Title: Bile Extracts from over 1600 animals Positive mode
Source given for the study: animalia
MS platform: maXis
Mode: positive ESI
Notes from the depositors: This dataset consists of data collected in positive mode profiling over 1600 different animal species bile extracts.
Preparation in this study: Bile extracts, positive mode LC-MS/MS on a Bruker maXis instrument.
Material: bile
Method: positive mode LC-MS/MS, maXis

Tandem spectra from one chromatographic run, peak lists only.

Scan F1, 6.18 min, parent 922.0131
mz,intensity
104.1063,41
120.0767,31
134.9997,37
257.2256,30
301.1547,56
427.2702,30
445.3018,59
486.2904,34
510.2141,30
518.2504,34
542.4843,39
622.9909,31
918.6726,30
919.5943,30
922.0106,999

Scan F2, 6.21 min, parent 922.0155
mz,intensity
184.0772,44
276.0922,38
301.1432,69
387.2556,36
421.2268,244
422.2344,46
455.2740,35
525.3383,41
565.9526,38
599.4017,37
726.5312,39
787.3969,37
919.5948,46
922.0121,999

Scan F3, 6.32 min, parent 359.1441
mz,intensity
96.9958,25
104.0536,30
149.0203,134
173.1376,27
208.1678,24
245.0882,47
247.0237,23
276.2025,27
301.1402,132
303.0773,197
305.0949,25
357.1620,27
359.1444,999

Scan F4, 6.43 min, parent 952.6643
mz,intensity
104.1084,296
140.0687,49
184.0781,32
451.3166,38
465.2359,31
487.2825,340
488.2845,115
546.1936,49
546.3494,999
547.2913,78
547.3568,230
548.3634,44

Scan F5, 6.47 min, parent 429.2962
mz,intensity
110.0577,31
121.0727,31
121.1082,45
123.1173,53
147.1200,55
173.1302,59
215.1527,34
215.1830,37
224.8847,32
239.1750,57
241.1724,42
268.1538,43
273.0852,31
281.2139,37
311.2911,40
340.2199,43
395.2312,38
409.3365,48
426.2961,35
429.2955,999

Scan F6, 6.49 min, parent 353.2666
mz,intensity
95.0733,55
98.9727,54
104.1112,51
109.1020,60
124.0912,44
124.9995,250
135.1190,54
143.0698,48
161.1241,61
176.1423,41
184.0186,54
184.0733,999
185.0279,42
185.0704,117
205.0946,44
246.1685,45
251.9945,44
261.2299,44
264.2694,521
265.2637,133
266.2772,86
314.1763,42
322.3228,57
349.1989,44
351.2500,78

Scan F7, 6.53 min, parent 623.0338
mz,intensity
125.9950,72
245.9326,35
267.9401,36
268.9870,48
269.9208,42
274.9388,51
285.9598,39
287.9387,51
289.9403,70
309.9445,44
311.9557,48
329.9635,43
331.9460,118
334.9406,35
349.9632,57
351.9620,90
352.9384,35
373.9635,51
391.9774,40
393.9723,251
395.9624,65
411.9783,34
413.9808,177
415.9766,130
416.9532,37
455.9916,242
456.9941,47
457.9831,65
475.9959,252
477.9901,431
478.9745,53
539.8710,35
540.0049,999
541.0079,122
558.0142,329
623.0290,985

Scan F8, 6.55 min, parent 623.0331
mz,intensity
125.9921,50
245.9347,41
248.9774,34
283.0088,31
283.0257,31
287.9473,34
289.9409,72
290.9278,52
292.9296,41
311.9535,35
331.9455,119
333.9538,43
341.3109,39
351.9654,108
352.9450,34
353.9585,72
373.9571,44
391.9774,33
393.9718,214
395.9745,48
413.9710,170
415.9711,108
416.9469,57
455.9880,165
457.9823,77
475.9116,32
475.9906,158
476.9951,50
477.9879,390
478.9918,44
540.0047,999
540.9963,91
558.0164,298
559.0099,52
602.0214,34
623.0302,845

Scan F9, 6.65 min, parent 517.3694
mz,intensity
110.0527,50
184.0752,71
255.1730,44
345.0019,43
455.3195,44
517.3668,999

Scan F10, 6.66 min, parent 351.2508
mz,intensity
98.9826,65
124.9978,159
148.1283,30
172.0122,36
184.0737,999
185.0777,71
185.1450,31
264.2674,558
265.2675,73
329.2080,36

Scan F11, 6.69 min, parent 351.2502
mz,intensity
125.0018,141
184.0414,193
184.0732,999
185.0770,96
256.2675,57
257.2547,39
264.2668,667
265.2528,132
265.2726,128
309.2128,49
318.1943,39
336.2829,57
349.2769,39
351.2534,40

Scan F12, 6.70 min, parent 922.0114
mz,intensity
135.0011,54
146.9560,48
301.1437,279
309.2022,66
313.1931,47
357.0292,42
381.0635,43
421.9135,57
475.1364,44
666.4581,53
725.5555,76
769.5471,42
789.9663,52
922.0154,999

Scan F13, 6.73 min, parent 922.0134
mz,intensity
104.1029,42
134.9995,71
146.9817,80
201.1297,68
301.1392,194
305.1927,41
335.2355,41
445.3096,56
646.3307,42
666.5082,45
711.5529,41
789.9879,41
825.7383,43
922.0221,999

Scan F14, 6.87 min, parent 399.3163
mz,intensity
121.1004,714
122.1031,232
123.0900,223
135.0007,253
135.1202,241
147.1139,458
159.1138,473
161.1344,482
167.0256,214
173.1417,235
183.1172,273
184.0688,556
185.1368,386
196.9673,238
199.1486,407
201.1626,250
213.1678,452
215.1884,339
217.1938,267
250.0772,235
254.2115,211
255.2085,544
283.2528,223
295.2642,250
297.2609,202
311.2961,452
319.2060,309
326.1353,223
328.1898,232
337.2083,999
351.2785,217
381.3146,517

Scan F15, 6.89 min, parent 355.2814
mz,intensity
95.0866,154
105.0718,108
109.1049,116
119.0538,98
121.0997,82
124.9978,104
173.1407,54
184.0751,608
185.0767,174
189.0644,53
263.2400,76
264.2167,102
264.2690,192
265.2697,130
298.3432,53
325.2222,79
355.2809,999

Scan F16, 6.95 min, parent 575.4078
mz,intensity
167.1176,44
185.1353,49
207.9959,46
248.2516,41
264.2813,53
386.2638,44
510.2848,54
575.4138,999

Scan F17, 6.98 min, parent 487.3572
mz,intensity
106.9659,50
129.0406,34
226.9547,38
275.8940,33
298.1929,34
487.3606,999

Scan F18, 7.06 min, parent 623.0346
mz,intensity
247.9326,47
269.9422,44
270.9895,34
285.9550,32
287.9491,45
289.9444,89
291.9382,41
309.9579,34
311.9381,66
329.9611,49
331.9530,99
333.9564,51
335.2601,41
347.2566,38
351.9632,62
352.9475,50
353.9479,49
354.9474,35
373.9597,51
393.9695,246
395.9675,67
413.9764,116
415.9687,168
455.9866,166
457.9830,59
475.9961,170
476.9838,33
477.9854,311
478.9924,47
539.9043,103
540.0083,999
541.0081,154
558.0182,313
559.0246,41
602.0242,50
623.0336,823

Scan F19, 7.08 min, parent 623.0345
mz,intensity
184.0704,46
245.9395,49
274.9330,42
287.9495,49
289.9430,86
290.0147,40
290.9231,43
291.9437,59
309.9552,54
311.9541,52
329.9580,72
331.9547,159
351.9617,84
353.9546,44
373.9581,76
391.9778,46
393.9745,250
395.9689,44
411.9789,39
413.9677,179
414.9579,45
415.9645,112
416.9557,37
455.9863,221
456.9890,51
457.9761,79
475.9969,182
477.9863,325
478.9892,84
494.0026,38
520.0039,38
540.0076,906
541.0090,111
558.0158,300
559.0206,55
623.0342,999

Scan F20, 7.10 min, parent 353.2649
mz,intensity
105.0704,33
124.9996,135
151.0660,30
158.9662,34
166.0439,41
184.0056,58
184.0738,999
185.0821,57
186.1531,30
199.1534,34
256.2545,35
264.2693,515
265.2682,165
331.2257,35
353.2629,85

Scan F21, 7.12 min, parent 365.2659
mz,intensity
137.1340,44
163.1502,42
184.0733,101
265.2492,44
363.2454,58
365.2666,999

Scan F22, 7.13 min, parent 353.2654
mz,intensity
104.0896,59
104.1093,46
105.0740,34
119.0530,30
124.9996,157
147.1148,35
184.0367,82
184.0757,999
185.0759,58
199.1485,38
264.2705,490
265.2726,91
319.2025,31
351.1633,34
351.2159,32

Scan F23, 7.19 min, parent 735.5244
mz,intensity
124.9822,42
146.9853,34
184.0240,47
184.0731,655
185.0792,62
186.0782,60
250.0814,31
322.1434,34
339.2245,32
349.1955,31
350.2158,30
548.3578,33
556.4932,55
591.5145,32
680.4828,55
733.5712,30
735.5218,999

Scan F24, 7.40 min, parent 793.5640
mz,intensity
120.9618,26
146.9821,205
181.0228,24
184.0728,490
185.0720,35
252.2487,30
264.2670,69
270.9713,25
349.2409,31
385.2229,24
447.2155,27
542.4667,53
543.4883,26
544.4585,30
544.4946,42
611.4933,61
612.4955,43
667.4915,38
668.5027,28
725.5560,34
726.4859,24
726.5430,41
727.5500,29
728.5656,33
735.4879,28
775.5446,24
793.5573,999

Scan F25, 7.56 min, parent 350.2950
mz,intensity
125.0032,111
158.9648,46
184.0727,999
205.1994,44
231.9481,48
250.2470,58
264.2666,449
265.2796,125

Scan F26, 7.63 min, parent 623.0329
mz,intensity
125.9795,42
125.9936,48
184.0705,47
185.9434,33
248.9781,33
268.9134,32
269.9337,41
288.9297,35
289.9452,79
290.9179,43
311.9459,33
329.9532,62
331.9502,128
333.9434,49
351.9508,67
352.9382,45
353.9584,68
371.9703,36
373.9638,79
391.9780,39
393.9236,31
393.9765,149
395.9741,56
413.9802,173
414.9655,35
415.9736,202
455.9893,257
457.9888,109
475.9933,226
477.9924,436
478.9828,58
540.0069,789
541.0150,89
558.0104,314
559.0187,42
623.0280,999

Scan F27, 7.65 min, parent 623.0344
mz,intensity
125.9884,54
168.0003,67
204.9736,53
245.9300,56
246.9178,41
247.9311,45
269.9396,50
274.9349,45
287.9427,65
289.9477,81
291.9326,67
309.9520,55
311.9533,59
331.9518,69
333.9601,72
349.9632,55
351.9520,117
353.9566,62
371.9652,62
373.9589,46
393.9723,290
395.9710,68
413.9764,209
415.9746,168
455.9796,200
456.9890,59
457.9825,61
475.9903,343
477.9956,511
478.9833,65
540.0079,999
540.9649,48
541.0110,150
558.0178,375
558.9969,51
623.0341,965

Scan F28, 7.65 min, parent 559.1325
mz,intensity
135.0087,32
142.9421,29
146.9892,24
185.0820,27
224.0819,24
288.0030,27
303.0685,24
322.4001,27
486.1239,32
540.7441,25
559.1307,999

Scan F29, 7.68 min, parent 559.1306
mz,intensity
225.0536,62
226.9539,35
280.0533,33
301.0578,50
357.0674,47
559.1325,999

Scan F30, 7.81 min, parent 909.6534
mz,intensity
226.9536,37
330.9888,29
419.2452,31
492.1175,33
599.5007,45
669.4885,38
723.4813,46
782.5662,79
783.5310,38
840.4905,35
909.6536,999

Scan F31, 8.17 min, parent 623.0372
mz,intensity
185.9445,66
204.9730,56
245.9387,66
247.9273,48
248.0056,55
269.9038,49
269.9354,84
287.9454,111
289.9476,49
290.9292,49
291.9280,102
292.8947,56
309.9542,57
311.9495,71
331.9591,128
349.9733,54
351.9621,113
352.9628,49
353.9556,106
393.9679,227
395.9639,60
413.9210,48
413.9758,194
415.9723,167
416.9581,71
455.9855,116
457.9719,54
475.9920,281
477.9741,416
478.9856,58
539.8925,95
540.0070,999
541.0058,192
557.9501,135
558.0136,297
602.0120,46

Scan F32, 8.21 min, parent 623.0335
mz,intensity
125.9925,75
212.9127,38
247.9346,60
248.9714,44
264.2672,49
267.9417,39
269.9342,61
287.9471,59
289.9445,99
289.9937,40
290.9133,55
309.9421,55
329.9533,97
331.9576,131
351.9596,99
352.9326,63
353.9385,64
373.9690,43
393.9669,243
394.9584,41
395.9536,48
413.9759,113
415.9706,163
416.9533,44
455.9861,152
457.9829,78
476.0024,117
477.9935,434
478.9879,45
539.8839,74
540.0076,999
541.0084,152
557.9178,55
558.0179,289
559.0352,60
623.0339,712

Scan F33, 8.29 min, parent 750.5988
mz,intensity
146.9635,36
146.9821,105
184.0701,338
189.0222,42
218.9148,39
226.9521,95
286.9663,42
301.1328,135
360.3157,31
413.2654,999
414.2695,192
415.2733,59
548.5455,73
570.5215,593
571.5160,150
694.5143,206
695.5110,85

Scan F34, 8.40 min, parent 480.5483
mz,intensity
143.0803,17
177.0212,17
184.8620,18
184.8952,20
228.2373,19
242.2842,21
256.2113,22
256.2710,22
270.3093,30
441.2968,25
480.5455,999

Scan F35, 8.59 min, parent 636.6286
mz,intensity
158.9676,66
184.0729,485
226.9441,106
238.2473,40
250.2517,219
252.2695,119
264.2680,999
265.2703,205
269.2747,39
282.2754,222
283.2798,37
301.1287,31
311.2913,32
618.5840,45
634.4229,38

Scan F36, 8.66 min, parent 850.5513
mz,intensity
146.9821,999
158.9678,57
175.0283,60
200.9491,80
216.9235,130
284.9878,40
354.9894,41
378.9114,69
386.8451,47
414.2867,43
453.7338,43
467.2595,76
526.3184,44
577.5142,162
578.5326,60
597.5012,84
599.3276,43
599.4423,112
599.4902,259
600.4922,209
602.5076,49
646.7879,41
723.4868,295
724.4966,143
725.4227,64
725.5111,70
780.4977,45
780.5529,89
781.5399,67
782.4312,62
782.5654,601
783.5010,59
783.5655,250
784.5174,73
784.5711,97
847.5963,44

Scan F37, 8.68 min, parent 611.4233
mz,intensity
135.0021,158
140.0673,51
195.0986,45
200.9528,999
217.0022,49
226.9084,69
226.9518,181
227.0910,56
257.1844,46
268.9385,50
270.9687,188
272.9636,58
283.1939,52
283.2653,783
284.2678,116
285.2694,59
289.9069,45
296.3466,49
311.2905,57
312.2893,55
336.9286,242
430.7166,51
480.8504,45
536.5699,47
609.4119,47
609.4854,54
609.5220,76
611.4214,877

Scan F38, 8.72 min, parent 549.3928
mz,intensity
142.9238,235
184.8939,470
216.9203,999
220.9968,258
226.9400,248
253.1424,304
286.9843,245
298.2897,248
298.3482,231
301.1714,321
437.2497,582
547.3599,248
547.4044,294

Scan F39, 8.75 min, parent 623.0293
mz,intensity
135.0014,59
158.9642,170
204.9712,58
216.9273,100
226.9522,152
245.9406,101
248.9825,74
265.9481,61
268.9879,60
274.9243,77
287.9424,68
289.9442,235
291.9387,101
351.9451,90
352.8046,63
352.8754,59
352.9034,58
354.9200,68
373.9374,61
373.9658,76
393.9625,341
413.9799,170
415.9703,218
455.9818,199
475.9963,266
477.9118,98
477.9899,406
478.9829,121
494.0128,90
540.0080,965
540.9986,126
557.9503,60
558.0099,379
560.0093,94
602.0024,66
623.0292,999

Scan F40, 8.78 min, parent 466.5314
mz,intensity
135.0048,155
157.0265,49
157.1085,79
184.8592,63
337.2525,56
412.2726,50
464.3612,93
466.5311,999
